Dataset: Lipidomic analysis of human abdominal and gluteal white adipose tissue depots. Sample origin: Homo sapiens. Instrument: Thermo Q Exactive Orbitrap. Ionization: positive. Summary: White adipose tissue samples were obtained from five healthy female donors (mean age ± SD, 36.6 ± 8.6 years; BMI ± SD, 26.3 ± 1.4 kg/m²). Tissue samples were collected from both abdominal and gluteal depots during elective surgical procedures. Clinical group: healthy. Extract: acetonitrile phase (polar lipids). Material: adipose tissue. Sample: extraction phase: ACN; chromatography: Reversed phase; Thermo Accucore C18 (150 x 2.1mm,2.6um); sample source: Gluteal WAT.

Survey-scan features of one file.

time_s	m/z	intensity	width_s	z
429	786.6014	6.6e4	35	-
429	514.3770	6.2e4	32	-
432	647.4239	2.5e5	8	-
432	368.8834	2.2e5	344	-
432	612.1651	1.6e5	21	1
432	710.4921	1.3e5	11	-
432	400.4160	1.2e5	29	-
432	369.8885	1.0e5	299	-
432	573.8510	9.3e4	264	-
432	410.8570	9.2e4	237	-
432	969.7389	8.3e4	18	1
432	355.0706	8.0e4	18	-
432	788.5463	7.0e4	13	-
432	584.5258	6.0e4	136	-
432	558.4739	5.6e4	21	-
432	269.1753	5.1e4	136	-
432	546.4011	5.1e4	37	-
432	395.2890	4.9e4	24	-
432	257.1906	4.8e4	51	-
432	454.8665	4.6e4	34	-
434	253.1805	2.3e5	11	-
434	515.8929	1.8e5	258	-
434	422.8825	9.9e4	264	-
434	427.3582	7.3e4	16	-
434	490.8705	6.9e4	235	-
434	640.8356	5.6e4	125	-
434	368.2205	4.9e4	19	-
437	420.4058	3.8e5	18	1
437	379.9173	1.7e5	296	-
437	403.3790	1.1e5	34	-
437	342.8693	5.5e4	117	-
440	354.8951	8.1e4	235	-
440	301.2936	6.4e4	125	-
440	281.2118	4.4e4	13	-
442	498.9023	3.2e5	266	-
442	776.5805	1.2e5	16	-
442	359.2055	1.0e5	344	-
442	510.3576	7.0e4	13	-
442	702.5085	7.0e4	21	-
442	411.1200	4.8e4	30	-
445	692.8361	6.9e4	133	-
445	770.8526	4.9e4	48	-
447	537.3143	2.7e5	11	-
447	496.4378	7.9e4	11	-
447	915.6706	7.2e4	11	-
447	439.8169	6.7e4	104	-
447	325.2378	4.6e4	27	-
450	583.3785	3.3e5	312	-
450	426.3224	2.4e5	19	2
450	851.6377	1.8e5	16	1
450	473.3613	1.8e5	13	-
450	351.0999	1.5e5	349	-
450	359.3528	1.2e5	32	-
450	624.8486	1.1e5	245	-
450	419.3526	1.1e5	16	-
450	859.6078	6.6e4	13	-
450	301.9008	5.7e4	59	-
450	558.4033	5.2e4	24	-
450	280.2357	5.2e4	93	-
450	480.8415	5.0e4	43	-
453	376.3794	1.2e5	29	-
453	496.5102	6.0e4	51	-
453	645.4747	5.2e4	53	-
453	326.2330	4.7e4	59	-
453	442.1260	4.5e4	21	-
453	272.2226	4.5e4	37	-
453	628.8604	4.4e4	22	-
456	301.1415	5.8e5	240	-
456	915.7058	1.5e5	11	-
456	372.1366	1.0e5	366	-
456	287.1492	6.3e4	157	-
456	385.1548	6.0e4	67	-
456	709.8261	5.3e4	48	-
456	349.0608	4.4e4	45	-
456	657.5876	4.4e4	24	-
458	335.1258	4.1e5	240	-
458	431.3528	2.8e5	11	-
458	449.3575	2.4e5	38	-
458	485.3395	1.6e5	11	-
458	764.5456	1.6e5	19	-
458	752.5238	1.2e5	11	-
458	270.9781	1.1e5	312	-
458	311.9296	1.0e5	336	-
458	444.4059	1.0e5	32	-
458	311.2574	8.7e4	222	-
458	582.3808	8.3e4	13	-
458	561.3201	7.7e4	16	-
458	587.3360	5.7e4	13	-
458	408.9199	5.2e4	88	-
458	287.2223	4.3e4	24	-
461	427.3793	1.9e5	24	-
461	472.4376	1.2e5	30	-
461	556.3653	1.1e5	24	-
461	442.2888	6.7e4	40	-
461	315.2536	5.7e4	83	-
464	661.5294	4.5e5	16	1
464	778.5398	2.7e5	21	1
464	425.3638	1.9e5	56	1
464	512.5051	1.5e5	11	-
464	470.4214	1.1e5	51	-
464	446.8889	7.6e4	213	-
464	505.8925	5.4e4	45	-
464	491.3755	5.2e4	27	-
464	419.7757	4.1e4	19	-
464	541.4520	3.8e4	21	-
466	506.4219	2.7e5	37	1
466	307.1907	1.0e5	133	-
466	378.9012	6.6e4	141	-
466	292.8640	4.9e4	11	-
466	356.3894	4.8e4	51	-
466	514.3768	4.8e4	32	-
469	567.9121	6.8e4	13	-
469	417.3465	6.3e4	123	-
469	561.8664	5.7e4	51	-
469	395.2887	5.4e4	21	-
469	396.9078	5.3e4	53	-
472	461.3637	4.2e5	40	-
472	790.5607	3.2e5	18	1
472	414.4317	2.8e5	32	1
472	535.4009	1.7e5	16	-
472	499.3208	1.3e5	35	1
472	337.2743	1.0e5	18	-
472	463.3201	6.6e4	29	-
474	687.5450	1.8e5	26	1
474	281.2117	4.9e4	37	-
474	431.9185	4.3e4	27	-
477	838.7499	4.2e4	27	-
480	412.4159	1.3e5	13	-
480	352.3580	7.3e4	35	-
480	567.3655	5.2e4	32	-
480	527.3683	4.7e4	24	-
482	808.5140	3.6e5	13	1
482	802.5962	1.2e5	48	1
482	452.2346	4.9e4	43	-
485	490.4026	1.6e5	13	-
485	340.9323	4.5e4	45	-
488	804.5552	4.0e5	32	1
488	854.5702	2.5e5	11	1
488	545.3825	1.3e5	19	-
488	852.5591	1.3e5	34	-
488	516.3918	8.4e4	277	-
488	429.2612	6.3e4	48	-
488	666.4532	6.1e4	16	-
488	476.3087	5.6e4	85	-
488	446.3487	5.3e4	67	-
490	881.5164	6.2e5	11	-
490	355.2846	5.9e5	24	-
490	859.5343	5.3e5	11	-
490	929.5140	5.2e5	11	1
490	530.4424	3.7e5	16	1
490	997.5015	1.7e5	8	-
490	568.4584	1.0e5	16	-
490	558.4736	9.3e4	16	-
490	911.6594	5.8e4	13	-
490	450.3583	5.3e4	16	-
490	369.2640	4.8e4	40	-
493	686.1828	1.4e5	11	1
493	834.5295	1.3e5	11	1
493	520.4369	6.5e4	16	-
493	890.7820	5.1e4	56	-
493	746.5644	4.7e4	45	-
496	762.5441	1.7e5	16	-
496	562.5678	6.7e4	11	-
496	613.5610	5.4e4	32	-
498	734.4977	4.3e5	13	1
498	467.3176	3.6e5	16	1
498	462.3623	2.6e5	16	-
498	445.3360	1.3e5	13	-
498	766.5405	1.1e5	11	-
498	371.1017	1.1e5	27	-
498	654.2484	8.0e4	11	-
498	355.0701	7.2e4	11	-
501	878.5722	4.3e5	21	1
501	784.5138	4.1e5	13	1
501	490.3932	1.3e5	11	-
501	601.5221	1.3e5	40	-
501	883.5276	1.1e5	16	-
501	526.3620	1.0e5	224	-
501	314.2776	5.8e4	48	-
501	716.5238	5.3e4	27	-
501	628.4980	4.7e4	19	-
504	765.5140	1.9e5	13	-
504	497.3614	1.1e5	40	-
504	700.4905	8.6e4	11	-
504	478.8445	6.1e4	56	-
504	479.2627	4.9e4	61	-
506	475.3796	8.6e4	35	-
506	409.2723	5.4e4	72	-
509	726.5049	3.3e5	16	1
509	776.5209	1.2e5	11	-
509	255.2323	8.7e4	366	-
509	547.4923	8.3e4	35	-
509	255.1959	6.4e4	88	-
509	349.0605	6.2e4	32	-
509	715.4739	5.8e4	21	-
511	576.4667	4.3e5	19	1
511	569.3858	4.1e5	16	1
511	782.4973	3.3e5	13	1
511	569.3645	2.8e5	19	1
511	791.5291	2.2e5	16	-
